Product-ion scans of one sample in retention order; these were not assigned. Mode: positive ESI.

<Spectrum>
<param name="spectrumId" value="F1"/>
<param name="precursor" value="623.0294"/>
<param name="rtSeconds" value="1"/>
<mz>623.0328 558.0172 540.0079 477.9890 475.9957 455.9844 415.9753 413.9781 393.9719 331.9539</mz>
<intensity>908 356 999 382 219 169 137 145 231 123</intensity>
</Spectrum>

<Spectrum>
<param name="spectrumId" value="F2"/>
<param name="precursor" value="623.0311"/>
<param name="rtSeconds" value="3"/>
<mz>623.0324 558.0190 541.0073 540.0045 477.9888 475.9916 455.9866 415.9745 413.9746 393.9678</mz>
<intensity>999 332 99 989 335 218 208 149 136 178</intensity>
</Spectrum>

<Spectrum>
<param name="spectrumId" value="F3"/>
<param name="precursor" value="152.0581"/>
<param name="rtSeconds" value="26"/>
<mz>152.0587 136.0244 135.0321 134.0379 128.0467 125.0505 110.0363</mz>
<intensity>583 496 999 327 462 210 552</intensity>
</Spectrum>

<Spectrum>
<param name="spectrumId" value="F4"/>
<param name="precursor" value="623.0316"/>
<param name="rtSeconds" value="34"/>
<mz>623.0298 558.0177 540.0064 477.9890 475.9904 455.9854 415.9679 413.9767 393.9715 331.9516</mz>
<intensity>803 278 999 356 243 202 119 137 228 131</intensity>
</Spectrum>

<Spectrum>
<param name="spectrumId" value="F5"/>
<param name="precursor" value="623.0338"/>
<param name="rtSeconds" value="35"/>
<mz>623.0313 558.0182 540.0056 477.9876 475.9966 455.9885 415.9729 413.9742 393.9692 351.9588</mz>
<intensity>903 360 999 409 247 214 157 188 253 133</intensity>
</Spectrum>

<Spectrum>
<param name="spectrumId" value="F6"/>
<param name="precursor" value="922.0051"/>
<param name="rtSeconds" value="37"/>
<mz>922.0179 677.9578 548.1302 391.2087 308.1367 302.1871 265.0905</mz>
<intensity>999 51 37 38 42 42 39</intensity>
</Spectrum>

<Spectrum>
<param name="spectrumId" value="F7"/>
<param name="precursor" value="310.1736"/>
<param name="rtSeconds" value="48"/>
<mz>213.1194 213.0847 180.0895 173.0899 172.1520 136.0741 131.0524 120.0488 98.0596</mz>
<intensity>179 101 999 52 50 61 86 80 53</intensity>
</Spectrum>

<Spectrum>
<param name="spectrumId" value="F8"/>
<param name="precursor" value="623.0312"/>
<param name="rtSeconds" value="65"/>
<mz>623.0321 558.0172 541.0086 540.0079 477.9883 475.9955 455.9876 415.9728 413.9740 393.9711</mz>
<intensity>940 322 112 999 414 226 197 115 134 218</intensity>
</Spectrum>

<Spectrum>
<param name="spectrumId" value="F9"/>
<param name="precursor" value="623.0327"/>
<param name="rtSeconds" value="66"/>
<mz>623.0323 558.0192 541.0092 540.0053 477.9911 475.9938 455.9879 415.9715 413.9742 393.9702</mz>
<intensity>977 338 151 999 410 231 182 161 177 238</intensity>
</Spectrum>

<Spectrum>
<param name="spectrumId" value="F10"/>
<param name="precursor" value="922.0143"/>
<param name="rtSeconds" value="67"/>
<mz>922.0115 789.9940 702.1458 643.8484 250.1223 199.0307</mz>
<intensity>999 45 28 26 32 29</intensity>
</Spectrum>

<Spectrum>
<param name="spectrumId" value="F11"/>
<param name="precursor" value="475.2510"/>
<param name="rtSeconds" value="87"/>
<mz>469.8537 361.1099 350.1681 335.1711 250.1250 249.1234 231.1136 201.0760 155.1185 136.0283</mz>
<intensity>56 90 54 58 117 999 105 81 62 56</intensity>
</Spectrum>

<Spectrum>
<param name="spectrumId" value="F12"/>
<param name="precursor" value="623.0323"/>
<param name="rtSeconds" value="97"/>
<mz>623.0320 558.0160 541.0078 540.0054 477.9890 475.9943 455.9894 415.9715 413.9745 393.9708</mz>
<intensity>929 317 116 999 372 225 177 138 149 245</intensity>
</Spectrum>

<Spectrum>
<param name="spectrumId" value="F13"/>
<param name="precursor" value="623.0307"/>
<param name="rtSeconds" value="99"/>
<mz>623.0320 558.0187 541.0101 540.0072 477.9908 475.9917 455.9886 415.9726 413.9747 393.9698</mz>
<intensity>850 331 134 999 381 207 208 125 150 246</intensity>
</Spectrum>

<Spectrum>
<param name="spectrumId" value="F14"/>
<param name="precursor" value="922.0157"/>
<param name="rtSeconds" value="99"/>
<mz>922.0079 905.7173 790.0461 789.9709 659.9832 644.0197 465.4484 405.9243 298.9836</mz>
<intensity>999 29 32 34 34 31 32 30 26</intensity>
</Spectrum>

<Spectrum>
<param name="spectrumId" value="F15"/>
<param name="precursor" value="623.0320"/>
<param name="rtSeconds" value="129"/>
<mz>623.0323 558.0165 540.0062 477.9908 475.9901 455.9888 415.9715 413.9796 393.9729 331.9535</mz>
<intensity>930 352 999 345 200 208 123 155 231 136</intensity>
</Spectrum>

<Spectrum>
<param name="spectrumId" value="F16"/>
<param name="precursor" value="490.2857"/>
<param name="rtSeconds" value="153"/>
<mz>276.1535 276.1227 216.1443 215.1397 188.1484 187.1436 175.1087 171.1220 159.0742 131.0853</mz>
<intensity>140 57 58 164 187 999 226 59 131 88</intensity>
</Spectrum>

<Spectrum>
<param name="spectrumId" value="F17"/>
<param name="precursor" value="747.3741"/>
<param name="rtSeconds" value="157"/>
<mz>747.3643 613.1959 553.2695 363.1842 362.1783 298.1702 279.0782 265.1186 246.0955 245.0951</mz>
<intensity>213 87 94 115 999 182 113 216 124 200</intensity>
</Spectrum>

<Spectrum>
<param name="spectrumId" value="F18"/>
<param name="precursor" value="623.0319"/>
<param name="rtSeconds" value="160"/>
<mz>623.0328 558.0173 541.0063 540.0062 477.9909 475.9924 455.9863 415.9709 413.9801 393.9698</mz>
<intensity>999 329 131 979 350 206 196 153 129 243</intensity>
</Spectrum>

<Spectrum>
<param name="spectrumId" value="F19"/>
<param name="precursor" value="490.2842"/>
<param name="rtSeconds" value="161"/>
<mz>276.1521 227.1102 219.1507 215.1383 187.1455 175.1098 159.0731 131.0825 118.0890 116.0731</mz>
<intensity>257 163 201 281 999 229 383 197 221 160</intensity>
</Spectrum>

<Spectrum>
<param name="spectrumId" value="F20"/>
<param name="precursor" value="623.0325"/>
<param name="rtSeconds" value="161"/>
<mz>623.0310 558.0171 541.0112 540.0063 477.9876 475.9921 455.9865 415.9703 413.9760 393.9697</mz>
<intensity>919 363 143 999 370 194 177 131 125 216</intensity>
</Spectrum>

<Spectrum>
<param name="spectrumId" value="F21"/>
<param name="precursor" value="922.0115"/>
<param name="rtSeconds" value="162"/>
<mz>922.0109 423.2338 303.0742 302.0741 302.0449 301.0707 300.9545 244.1308 186.0634 136.0808</mz>
<intensity>999 33 47 169 48 735 35 30 32 52</intensity>
</Spectrum>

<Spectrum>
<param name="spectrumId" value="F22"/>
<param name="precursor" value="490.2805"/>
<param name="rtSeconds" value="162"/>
<mz>276.1510 227.1036 226.1088 219.1512 215.1448 188.1462 187.1443 183.1091 159.0760 120.0845</mz>
<intensity>149 112 187 315 261 294 999 115 170 178</intensity>
</Spectrum>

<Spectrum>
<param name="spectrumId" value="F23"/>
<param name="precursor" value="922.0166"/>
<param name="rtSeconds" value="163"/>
<mz>922.0146 691.0893 677.9592 563.5306 303.0777 302.0740 301.0698 186.1108 134.1022 114.0465</mz>
<intensity>999 24 55 23 24 89 360 24 23 22</intensity>
</Spectrum>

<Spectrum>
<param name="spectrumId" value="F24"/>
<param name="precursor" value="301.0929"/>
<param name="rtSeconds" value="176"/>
<mz>301.0926 195.0910 154.0283 153.0424 143.1191 131.0512 130.0686 110.0720 107.0513 103.0571</mz>
<intensity>131 62 139 999 214 179 65 73 271 631</intensity>
</Spectrum>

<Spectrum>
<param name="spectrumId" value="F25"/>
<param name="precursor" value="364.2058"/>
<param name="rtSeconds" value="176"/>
<mz>255.1555 241.1300 223.1082 221.1365 176.1102 160.1154 159.1165 157.0774 141.1048 120.0822</mz>
<intensity>298 285 255 217 310 270 999 221 457 381</intensity>
</Spectrum>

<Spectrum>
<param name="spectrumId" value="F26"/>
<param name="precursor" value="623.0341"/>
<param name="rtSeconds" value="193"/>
<mz>623.0309 558.0150 541.0076 540.0042 477.9866 475.9940 455.9882 413.9800 393.9683 331.9551</mz>
<intensity>979 321 133 999 393 262 215 162 240 132</intensity>
</Spectrum>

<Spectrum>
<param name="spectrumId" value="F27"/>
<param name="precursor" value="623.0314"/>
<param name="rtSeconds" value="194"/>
<mz>623.0319 558.0170 541.0054 540.0059 477.9908 475.9936 455.9872 415.9739 413.9731 393.9702</mz>
<intensity>867 325 109 999 369 214 196 142 142 227</intensity>
</Spectrum>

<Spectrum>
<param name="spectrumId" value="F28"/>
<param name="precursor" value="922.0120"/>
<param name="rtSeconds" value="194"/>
<mz>922.0165 790.0058 538.2703 479.2654 474.2203 391.6580 334.1491 274.0874 199.1770 116.0612</mz>
<intensity>999 67 44 38 48 42 37 47 38 73</intensity>
</Spectrum>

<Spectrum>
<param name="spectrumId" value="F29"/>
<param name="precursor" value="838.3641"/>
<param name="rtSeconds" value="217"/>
<mz>374.1750 350.1331 343.1685 342.1646 342.1019 245.1154 228.1063 227.1034 199.1087 120.0842</mz>
<intensity>82 460 142 710 81 93 125 999 252 413</intensity>
</Spectrum>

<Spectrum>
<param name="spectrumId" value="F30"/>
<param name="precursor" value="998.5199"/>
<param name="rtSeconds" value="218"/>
<mz>754.3792 753.3827 752.3827 752.2537 656.3390 655.3207 492.2471 298.1493 247.1484 227.1067</mz>
<intensity>110 468 999 90 127 153 98 110 96 99</intensity>
</Spectrum>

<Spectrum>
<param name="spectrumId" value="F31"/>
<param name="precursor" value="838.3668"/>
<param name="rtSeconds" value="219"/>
<mz>350.1295 350.0818 343.1644 342.1637 228.1046 227.1036 203.0688 199.1095 120.0842 116.0720</mz>
<intensity>198 98 104 599 124 999 86 130 236 93</intensity>
</Spectrum>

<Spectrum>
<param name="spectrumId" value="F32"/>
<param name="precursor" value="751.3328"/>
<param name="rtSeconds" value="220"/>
<mz>374.1708 342.1671 263.1042 245.1262 235.1090 235.0571 228.1095 227.1044 199.1091 120.0811</mz>
<intensity>105 555 329 203 321 79 164 999 381 151</intensity>
</Spectrum>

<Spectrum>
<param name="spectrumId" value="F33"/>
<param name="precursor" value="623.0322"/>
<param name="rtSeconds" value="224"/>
<mz>623.0316 558.0176 541.0078 540.0064 477.9882 475.9929 455.9879 415.9714 413.9743 393.9707</mz>
<intensity>908 353 134 999 393 225 193 162 136 231</intensity>
</Spectrum>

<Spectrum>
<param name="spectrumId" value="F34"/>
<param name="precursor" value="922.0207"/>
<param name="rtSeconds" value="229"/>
<mz>922.0126 920.4301 648.2849 570.2325 558.2586 518.2393 410.2026 301.1166 261.1550 159.0598</mz>
<intensity>999 52 42 44 44 43 49 47 49 42</intensity>
</Spectrum>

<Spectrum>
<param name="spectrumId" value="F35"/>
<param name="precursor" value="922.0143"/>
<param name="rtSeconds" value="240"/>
<mz>922.0194 519.2457 518.2576 507.2533 506.2630 506.1956 480.2767 466.2649 333.0568 304.1065</mz>
<intensity>999 35 45 46 38 46 54 54 37 37</intensity>
</Spectrum>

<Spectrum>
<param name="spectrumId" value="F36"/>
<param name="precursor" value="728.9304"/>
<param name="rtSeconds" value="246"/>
<mz>480.2696 468.2701 452.2543 451.2686 450.2674 326.2498 325.2465 283.2393 201.1571 161.1320</mz>
<intensity>68 96 107 322 999 61 68 61 40 46</intensity>
</Spectrum>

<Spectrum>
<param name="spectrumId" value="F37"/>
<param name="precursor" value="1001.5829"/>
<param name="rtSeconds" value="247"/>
<mz>498.2900 482.2778 481.2792 480.2766 468.2777 462.2669 452.2552 451.2678 450.2659 337.2496</mz>
<intensity>65 67 284 999 53 96 26 89 332 30</intensity>
</Spectrum>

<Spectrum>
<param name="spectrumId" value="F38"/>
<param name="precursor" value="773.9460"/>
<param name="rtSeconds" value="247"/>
<mz>516.2968 499.2901 498.2866 482.2766 481.2793 480.2761 463.2696 462.2669 337.2520</mz>
<intensity>58 38 124 87 306 999 23 72 20</intensity>
</Spectrum>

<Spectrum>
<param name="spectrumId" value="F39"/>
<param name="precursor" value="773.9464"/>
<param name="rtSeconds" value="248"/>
<mz>516.2968 499.2899 498.2873 482.2768 481.2793 480.2761 463.2690 462.2659</mz>
<intensity>56 39 127 90 305 999 21 78</intensity>
</Spectrum>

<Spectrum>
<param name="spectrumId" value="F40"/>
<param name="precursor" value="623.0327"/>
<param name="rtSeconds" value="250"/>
<mz>623.0316 558.0173 541.0101 540.0059 477.9875 475.9932 455.9877 415.9708 413.9767 393.9686</mz>
<intensity>999 328 124 969 354 206 184 137 135 210</intensity>
</Spectrum>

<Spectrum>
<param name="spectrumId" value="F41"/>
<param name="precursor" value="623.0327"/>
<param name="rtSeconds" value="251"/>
<mz>623.0323 558.0175 540.0056 477.9880 475.9930 455.9866 415.9731 413.9772 393.9710 331.9539</mz>
<intensity>992 318 999 390 222 177 131 143 207 118</intensity>
</Spectrum>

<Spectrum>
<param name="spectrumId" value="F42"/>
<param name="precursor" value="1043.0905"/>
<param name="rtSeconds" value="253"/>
<mz>539.2853 538.2804 517.3024 516.2982 499.2932 498.2885 482.2839 481.2807 480.2767 462.2642</mz>
<intensity>206 699 116 405 103 380 84 299 999 64</intensity>
</Spectrum>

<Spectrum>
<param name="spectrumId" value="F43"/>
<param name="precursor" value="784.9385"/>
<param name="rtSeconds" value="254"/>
<mz>539.2815 538.2817 521.2689 520.2716 502.2590 498.2823 482.2756 481.2821 480.2755 462.2670</mz>
<intensity>240 716 94 255 134 110 106 322 999 184</intensity>
</Spectrum>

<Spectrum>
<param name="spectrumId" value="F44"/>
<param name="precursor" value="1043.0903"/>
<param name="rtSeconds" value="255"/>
<mz>539.2839 538.2783 517.2980 516.2979 499.2920 498.2865 482.2724 481.2799 480.2764 462.2670</mz>
<intensity>219 709 137 400 132 395 86 282 999 83</intensity>
</Spectrum>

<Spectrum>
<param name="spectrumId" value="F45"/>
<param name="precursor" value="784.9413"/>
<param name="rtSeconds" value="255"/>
<mz>540.2856 539.2866 538.2797 520.2659 502.2620 498.2861 482.2778 481.2805 480.2761 462.2672</mz>
<intensity>86 221 777 230 127 148 101 289 999 159</intensity>
</Spectrum>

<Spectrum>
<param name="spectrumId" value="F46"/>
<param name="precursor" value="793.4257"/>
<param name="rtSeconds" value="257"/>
<mz>539.2765 538.2779 520.2650 516.3024 498.2847 482.2730 481.2794 480.2772 462.2639 337.2489</mz>
<intensity>68 235 68 54 61 66 320 999 186 60</intensity>
</Spectrum>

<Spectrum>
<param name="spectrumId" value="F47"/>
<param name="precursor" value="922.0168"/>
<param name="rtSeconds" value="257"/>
<mz>922.0152 791.9610 789.9924 789.9522 677.9828 481.2805 480.2750 462.2640 330.1434 251.1296</mz>
<intensity>999 22 53 23 28 37 147 28 17 16</intensity>
</Spectrum>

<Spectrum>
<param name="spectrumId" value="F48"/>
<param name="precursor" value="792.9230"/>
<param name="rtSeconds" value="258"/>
<mz>538.2827 520.2582 502.2573 498.2898 482.2755 481.2793 480.2766 463.2596 462.2749 462.2384</mz>
<intensity>267 116 72 79 98 252 999 65 82 73</intensity>
</Spectrum>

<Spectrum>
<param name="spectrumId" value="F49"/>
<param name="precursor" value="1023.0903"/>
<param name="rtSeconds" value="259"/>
<mz>538.2781 518.2930 517.3018 516.2980 500.2806 499.2867 498.2902 482.2764 481.2830 480.2765</mz>
<intensity>45 44 97 315 51 155 441 76 284 999</intensity>
</Spectrum>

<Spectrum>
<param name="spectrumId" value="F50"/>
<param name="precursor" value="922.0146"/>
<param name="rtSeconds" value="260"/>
<mz>922.0016 539.2752 538.2772 481.2878 481.2617 480.2736 480.2062 462.2673 406.7025 359.1806</mz>
<intensity>999 24 23 50 35 124 28 77 28 23</intensity>
</Spectrum>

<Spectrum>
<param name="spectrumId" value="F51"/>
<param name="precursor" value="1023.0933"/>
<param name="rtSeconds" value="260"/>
<mz>1013.5864 538.2742 517.3025 516.2961 499.2852 498.2914 482.2801 481.2766 480.2775 462.2647</mz>
<intensity>67 88 79 288 134 426 126 305 999 101</intensity>
</Spectrum>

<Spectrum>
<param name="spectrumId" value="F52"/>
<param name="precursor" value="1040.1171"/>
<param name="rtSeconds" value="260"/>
<mz>539.2851 538.2817 520.2720 517.3001 516.2971 499.2921 498.2865 481.2778 480.2784 462.2695</mz>
<intensity>157 597 118 153 397 116 357 294 999 123</intensity>
</Spectrum>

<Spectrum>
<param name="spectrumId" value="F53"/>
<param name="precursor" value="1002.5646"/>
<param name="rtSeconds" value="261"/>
<mz>1002.5562 985.5569 984.5565 520.2607 498.2848 482.2637 481.2798 480.2801 462.2615 450.2722</mz>
<intensity>788 184 313 105 141 129 231 999 109 182</intensity>
</Spectrum>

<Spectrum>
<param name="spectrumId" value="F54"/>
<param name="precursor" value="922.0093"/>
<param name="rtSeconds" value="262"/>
<mz>922.0206 554.1655 520.2739 482.1985 480.2769 480.2496 462.2692 355.2739 262.0890 187.1488</mz>
<intensity>999 35 39 34 130 71 31 34 31 31</intensity>
</Spectrum>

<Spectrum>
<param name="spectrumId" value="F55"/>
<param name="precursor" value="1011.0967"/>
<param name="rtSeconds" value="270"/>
<mz>999.6052 523.2884 522.2846 500.3013 483.2966 482.2923 480.2774 466.2824 465.2854 464.2818</mz>
<intensity>85 200 657 195 142 456 134 80 278 999</intensity>
</Spectrum>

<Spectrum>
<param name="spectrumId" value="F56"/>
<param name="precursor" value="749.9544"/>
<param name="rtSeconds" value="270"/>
<mz>500.3052 483.2944 482.2914 466.2827 465.2851 464.2808 339.2654 201.1665</mz>
<intensity>26 42 117 83 324 999 47 22</intensity>
</Spectrum>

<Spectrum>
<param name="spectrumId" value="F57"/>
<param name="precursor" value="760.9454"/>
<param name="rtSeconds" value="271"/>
<mz>524.2836 523.2889 522.2843 505.2792 504.2762 486.2629 482.2927 466.2860 465.2858 464.2816</mz>
<intensity>60 187 579 84 253 260 130 89 308 999</intensity>
</Spectrum>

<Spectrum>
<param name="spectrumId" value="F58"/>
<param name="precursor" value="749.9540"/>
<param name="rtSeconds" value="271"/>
<mz>500.3032 483.2947 482.2931 466.2820 465.2850 464.2811 339.2670 208.0642 201.1653</mz>
<intensity>26 39 110 79 312 999 36 22 23</intensity>
</Spectrum>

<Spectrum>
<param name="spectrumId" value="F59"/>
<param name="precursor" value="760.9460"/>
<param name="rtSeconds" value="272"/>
<mz>523.2877 522.2841 505.2768 504.2775 487.2683 486.2627 482.2950 466.2833 465.2859 464.2821</mz>
<intensity>167 501 65 264 67 237 141 89 301 999</intensity>
</Spectrum>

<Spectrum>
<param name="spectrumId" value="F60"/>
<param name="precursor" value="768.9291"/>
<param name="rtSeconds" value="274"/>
<mz>523.2888 522.2872 504.2768 502.2332 486.2592 482.2959 466.2828 465.2853 464.2820 339.2645</mz>
<intensity>68 315 118 56 69 86 91 322 999 69</intensity>
</Spectrum>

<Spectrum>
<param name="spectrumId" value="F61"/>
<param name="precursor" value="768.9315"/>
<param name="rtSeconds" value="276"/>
<mz>523.2873 522.2845 504.2773 502.2267 486.2661 482.2922 466.2826 465.2859 464.2816 339.2634</mz>
<intensity>79 303 123 50 114 106 95 330 999 45</intensity>
</Spectrum>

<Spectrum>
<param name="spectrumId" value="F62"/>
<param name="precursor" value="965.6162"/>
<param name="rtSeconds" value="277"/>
<mz>483.2986 482.2920 466.2824 465.2852 464.2815 448.3052 431.2970 430.2943 412.2863 339.2652</mz>
<intensity>31 91 79 296 999 27 37 107 28 30</intensity>
</Spectrum>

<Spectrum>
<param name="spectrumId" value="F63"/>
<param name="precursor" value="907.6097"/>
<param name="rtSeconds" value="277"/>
<mz>483.2946 482.2908 466.2809 465.2859 464.2813 372.2870 355.2802 354.2765 339.2711 201.1677</mz>
<intensity>35 86 95 285 999 85 29 103 47 36</intensity>
</Spectrum>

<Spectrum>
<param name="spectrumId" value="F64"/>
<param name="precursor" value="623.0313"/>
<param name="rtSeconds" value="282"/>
<mz>623.0310 558.0175 541.0104 540.0062 477.9895 475.9948 455.9877 415.9730 413.9769 393.9692</mz>
<intensity>999 343 116 978 413 220 205 146 122 242</intensity>
</Spectrum>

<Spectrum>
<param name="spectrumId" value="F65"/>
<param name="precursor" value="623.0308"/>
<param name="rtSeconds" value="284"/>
<mz>623.0327 558.0155 541.0095 540.0058 477.9900 475.9925 455.9846 415.9736 413.9763 393.9703</mz>
<intensity>911 312 155 999 380 182 190 139 161 225</intensity>
</Spectrum>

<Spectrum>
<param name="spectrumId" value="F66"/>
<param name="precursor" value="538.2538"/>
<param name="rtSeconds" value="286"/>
<mz>538.2512 521.2363 520.2453 504.3019 503.2308 502.2388 424.2039 166.0532 149.0305 148.0075</mz>
<intensity>999 112 235 70 56 228 45 75 37 118</intensity>
</Spectrum>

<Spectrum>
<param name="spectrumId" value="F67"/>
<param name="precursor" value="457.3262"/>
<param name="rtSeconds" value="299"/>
<mz>457.3257 455.2944 423.3276 404.2873 282.1611 185.1275 169.1061 161.1345 135.1152 109.0852</mz>
<intensity>999 44 45 46 44 76 58 43 59 50</intensity>
</Spectrum>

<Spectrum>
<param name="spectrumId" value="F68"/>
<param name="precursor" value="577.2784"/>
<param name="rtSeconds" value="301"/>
<mz>577.2755 544.3170 542.2668 522.3358 475.3265 458.3313 457.3289 457.2420 160.9503 142.9409</mz>
<intensity>145 155 182 106 157 329 999 145 125 919</intensity>
</Spectrum>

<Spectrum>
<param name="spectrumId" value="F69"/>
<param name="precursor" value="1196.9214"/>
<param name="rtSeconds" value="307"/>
<mz>806.6044 805.5944 602.3097 433.3051 432.3082 416.3073 415.3010 414.2961</mz>
<intensity>32 30 38 27 181 40 244 999</intensity>
</Spectrum>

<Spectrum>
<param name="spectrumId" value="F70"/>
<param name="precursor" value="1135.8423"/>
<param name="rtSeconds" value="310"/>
<mz>362.2747 361.2721 345.2633 344.2654 343.2621 325.2503</mz>
<intensity>46 155 29 258 999 93</intensity>
</Spectrum>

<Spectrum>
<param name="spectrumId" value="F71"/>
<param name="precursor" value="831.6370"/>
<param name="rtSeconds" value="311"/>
<mz>419.2729 417.3232 400.3289 399.3253 397.3074 383.3246 382.3138 381.3128 363.3008 343.2614</mz>
<intensity>47 120 127 473 44 56 311 999 72 50</intensity>
</Spectrum>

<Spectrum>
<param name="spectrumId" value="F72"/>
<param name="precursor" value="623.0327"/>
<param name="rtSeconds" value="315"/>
<mz>623.0313 558.0167 540.0080 477.9876 475.9957 455.9838 415.9729 413.9721 393.9693 331.9539</mz>
<intensity>939 315 999 411 225 208 150 122 225 121</intensity>
</Spectrum>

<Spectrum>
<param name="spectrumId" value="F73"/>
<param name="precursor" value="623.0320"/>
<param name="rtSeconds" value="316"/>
<mz>623.0314 558.0173 541.0098 540.0042 477.9882 475.9921 455.9836 415.9724 413.9740 393.9703</mz>
<intensity>999 349 134 936 406 222 211 156 123 211</intensity>
</Spectrum>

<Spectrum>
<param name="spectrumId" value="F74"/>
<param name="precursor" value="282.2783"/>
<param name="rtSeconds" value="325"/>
<mz>282.2751 265.2785 264.2628 264.2204 262.2441 253.2738 252.2654 108.0887 107.0883 95.0876</mz>
<intensity>999 195 436 84 69 211 621 61 123 158</intensity>
</Spectrum>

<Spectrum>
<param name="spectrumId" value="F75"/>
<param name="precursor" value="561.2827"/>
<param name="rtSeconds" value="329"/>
<mz>561.2762 529.3249 528.3110 526.2968 506.3251 442.3363 441.3311 160.9473 148.0055 142.9392</mz>
<intensity>195 47 186 64 94 64 179 34 380 999</intensity>
</Spectrum>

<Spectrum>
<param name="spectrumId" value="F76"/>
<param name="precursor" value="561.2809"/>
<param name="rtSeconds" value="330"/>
<mz>561.2891 528.3102 527.3041 526.3035 506.3273 442.3326 441.3271 365.3215 148.0056 142.9401</mz>
<intensity>202 113 45 72 58 49 163 47 204 999</intensity>
</Spectrum>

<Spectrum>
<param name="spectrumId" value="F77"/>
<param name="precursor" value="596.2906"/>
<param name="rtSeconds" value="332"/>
<mz>591.2796 575.2645 574.2880 573.2780 556.2671 555.2682 538.2585 537.2367 519.2394 365.3074</mz>
<intensity>246 100 287 815 276 999 78 108 68 91</intensity>
</Spectrum>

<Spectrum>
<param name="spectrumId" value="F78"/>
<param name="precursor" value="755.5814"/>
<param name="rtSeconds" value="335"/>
<mz>361.2385 358.2758 357.2784 345.2765 328.2708 327.2698 327.2312 309.2567 256.2106 255.2112</mz>
<intensity>318 198 999 210 162 571 146 299 214 957</intensity>
</Spectrum>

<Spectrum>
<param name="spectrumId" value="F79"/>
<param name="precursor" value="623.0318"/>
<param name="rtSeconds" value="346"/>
<mz>623.0315 558.0165 541.0135 540.0057 477.9904 475.9926 455.9852 415.9727 393.9701 331.9575</mz>
<intensity>830 316 143 999 442 246 176 189 228 116</intensity>
</Spectrum>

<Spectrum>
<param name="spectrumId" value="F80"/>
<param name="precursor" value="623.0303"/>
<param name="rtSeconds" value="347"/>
<mz>623.0334 558.0173 540.0041 477.9888 475.9946 455.9876 415.9734 413.9741 393.9724 331.9566</mz>
<intensity>999 314 935 440 218 178 150 181 195 131</intensity>
</Spectrum>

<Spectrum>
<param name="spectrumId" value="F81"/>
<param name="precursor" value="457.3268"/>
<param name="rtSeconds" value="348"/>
<mz>457.3251 455.2930 455.2522 365.3204 329.1904 302.2244 171.1184 159.1205 147.1212 109.0881</mz>
<intensity>999 65 56 123 58 60 65 70 88 66</intensity>
</Spectrum>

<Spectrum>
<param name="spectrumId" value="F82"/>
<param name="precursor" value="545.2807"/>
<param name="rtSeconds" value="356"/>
<mz>545.2775 543.2668 528.3035 493.9918 487.2896 175.1519 162.1429 148.0092 143.9445 142.9402</mz>
<intensity>99 106 59 38 40 35 34 43 33 999</intensity>
</Spectrum>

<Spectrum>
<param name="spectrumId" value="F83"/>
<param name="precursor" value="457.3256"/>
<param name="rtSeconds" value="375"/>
<mz>457.3266 455.3093 426.3304 382.2884 205.1548 189.1544 165.1721 159.1193 135.1172 109.1056</mz>
<intensity>999 44 9 11 10 9 9 16 20 9</intensity>
</Spectrum>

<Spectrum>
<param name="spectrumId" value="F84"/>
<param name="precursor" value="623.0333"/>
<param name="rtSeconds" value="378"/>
<mz>623.0338 558.0204 540.0055 477.9919 475.9939 455.9863 415.9734 413.9781 393.9702 331.9524</mz>
<intensity>828 355 999 378 269 216 173 155 280 126</intensity>
</Spectrum>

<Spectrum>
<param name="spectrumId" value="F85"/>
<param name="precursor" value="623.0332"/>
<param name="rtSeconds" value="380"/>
<mz>623.0326 558.0214 541.0103 540.0079 477.9863 475.9894 455.9898 415.9695 413.9794 393.9690</mz>
<intensity>874 333 134 999 327 178 191 170 154 239</intensity>
</Spectrum>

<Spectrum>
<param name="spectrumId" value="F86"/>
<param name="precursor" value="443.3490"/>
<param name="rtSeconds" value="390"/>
<mz>443.3477 441.3443 227.1703 215.1834 159.1200 149.1261 147.1142 140.0504 135.1189 133.1053</mz>
<intensity>999 82 50 46 45 52 43 56 48 57</intensity>
</Spectrum>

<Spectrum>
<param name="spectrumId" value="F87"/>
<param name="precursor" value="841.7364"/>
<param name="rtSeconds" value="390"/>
<mz>386.3489 385.3448 368.3397 367.3336 285.2592 257.2266 215.1796 203.1792 201.1634 189.1648</mz>
<intensity>99 338 301 999 63 108 87 115 53 55</intensity>
</Spectrum>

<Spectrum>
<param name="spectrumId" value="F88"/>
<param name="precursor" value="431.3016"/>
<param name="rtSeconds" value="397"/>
<mz>431.2958 429.3214 255.2151 154.0296 153.0418 140.0482 136.0140 111.0417 110.0369 107.0906</mz>
<intensity>250 79 77 258 999 81 77 71 138 69</intensity>
</Spectrum>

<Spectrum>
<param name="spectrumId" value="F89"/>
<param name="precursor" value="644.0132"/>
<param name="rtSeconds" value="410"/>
<mz>644.0191 642.4018 641.4009 470.3596 469.3631 469.2572 466.3714 357.2297 199.0204 165.0910</mz>
<intensity>42 38 47 262 999 80 55 35 196 74</intensity>
</Spectrum>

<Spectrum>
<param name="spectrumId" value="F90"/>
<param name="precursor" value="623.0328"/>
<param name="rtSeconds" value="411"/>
<mz>623.0341 558.0171 540.0069 477.9887 475.9933 455.9850 415.9706 393.9745 351.9620 165.0919</mz>
<intensity>932 288 999 444 180 167 159 245 139 809</intensity>
</Spectrum>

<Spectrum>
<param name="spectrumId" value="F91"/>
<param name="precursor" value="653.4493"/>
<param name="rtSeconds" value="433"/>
<mz>353.2792 351.2175 350.2127 349.2094 349.1231 349.0898 325.2095</mz>
<intensity>38 26 251 999 24 30 106</intensity>
</Spectrum>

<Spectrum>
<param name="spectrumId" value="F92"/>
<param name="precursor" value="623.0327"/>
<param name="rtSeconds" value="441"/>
<mz>623.0353 558.0107 540.0052 477.9883 475.9901 457.9879 455.9846 415.9747 413.9776 393.9688</mz>
<intensity>850 378 999 358 249 131 275 153 168 347</intensity>
</Spectrum>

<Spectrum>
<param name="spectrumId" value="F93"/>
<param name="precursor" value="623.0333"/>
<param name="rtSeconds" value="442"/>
<mz>623.0317 558.0138 540.0003 477.9867 475.9934 455.9860 415.9739 413.9742 393.9651 331.9542</mz>
<intensity>809 328 999 348 273 262 179 185 256 134</intensity>
</Spectrum>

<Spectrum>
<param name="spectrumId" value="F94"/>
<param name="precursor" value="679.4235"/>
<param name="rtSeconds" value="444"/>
<mz>679.4203 544.2712 351.2223 350.2188 349.2161 339.3002 273.0279 207.1464 200.9544 184.0734</mz>
<intensity>999 97 156 75 84 58 53 56 259 120</intensity>
</Spectrum>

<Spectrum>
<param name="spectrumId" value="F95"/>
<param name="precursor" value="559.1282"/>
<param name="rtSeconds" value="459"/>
<mz>559.1279 358.0659 357.0727 301.0523 299.0557 287.0190 227.0377 225.0449 224.0489 223.0554</mz>
<intensity>999 26 72 38 27 44 27 59 47 58</intensity>
</Spectrum>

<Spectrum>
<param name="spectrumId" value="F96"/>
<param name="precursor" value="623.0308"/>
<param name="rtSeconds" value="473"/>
<mz>623.0298 558.0124 541.0144 540.0063 477.9905 475.9905 455.9886 413.9770 393.9706 331.9554</mz>
<intensity>731 201 118 999 300 224 279 130 351 132</intensity>
</Spectrum>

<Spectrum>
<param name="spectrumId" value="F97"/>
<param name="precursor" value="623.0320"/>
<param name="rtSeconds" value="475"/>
<mz>623.0300 558.0148 541.0092 540.0074 477.9911 475.9807 415.9793 413.9736 393.9646 331.9496</mz>
<intensity>883 323 219 999 482 200 213 259 188 136</intensity>
</Spectrum>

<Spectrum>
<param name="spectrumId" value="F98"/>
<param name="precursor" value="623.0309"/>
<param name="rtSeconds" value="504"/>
<mz>623.0286 558.0176 540.0080 477.9857 475.9890 455.9993 393.9735 351.9627 331.9423 125.9913</mz>
<intensity>689 309 999 434 234 202 304 116 138 116</intensity>
</Spectrum>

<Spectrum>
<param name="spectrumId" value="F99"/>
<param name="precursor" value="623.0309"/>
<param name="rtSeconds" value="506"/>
<mz>623.0261 558.0098 541.0067 540.0053 477.9844 475.9879 455.9846 413.9800 393.9670 351.9616</mz>
<intensity>772 322 179 999 407 310 256 302 316 179</intensity>
</Spectrum>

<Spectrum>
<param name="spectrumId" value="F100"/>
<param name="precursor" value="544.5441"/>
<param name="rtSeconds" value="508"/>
<mz>544.5447 542.5200 542.3961 294.8671 260.8625 252.8696 226.8819 216.9344 200.9560 135.0077</mz>
<intensity>999 51 18 25 17 34 24 33 52 83</intensity>
</Spectrum>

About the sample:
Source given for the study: animalia
Instrument: maXis
Preparation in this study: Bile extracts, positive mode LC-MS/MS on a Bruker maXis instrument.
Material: bile
Method: positive mode LC-MS/MS, maXis
Dataset: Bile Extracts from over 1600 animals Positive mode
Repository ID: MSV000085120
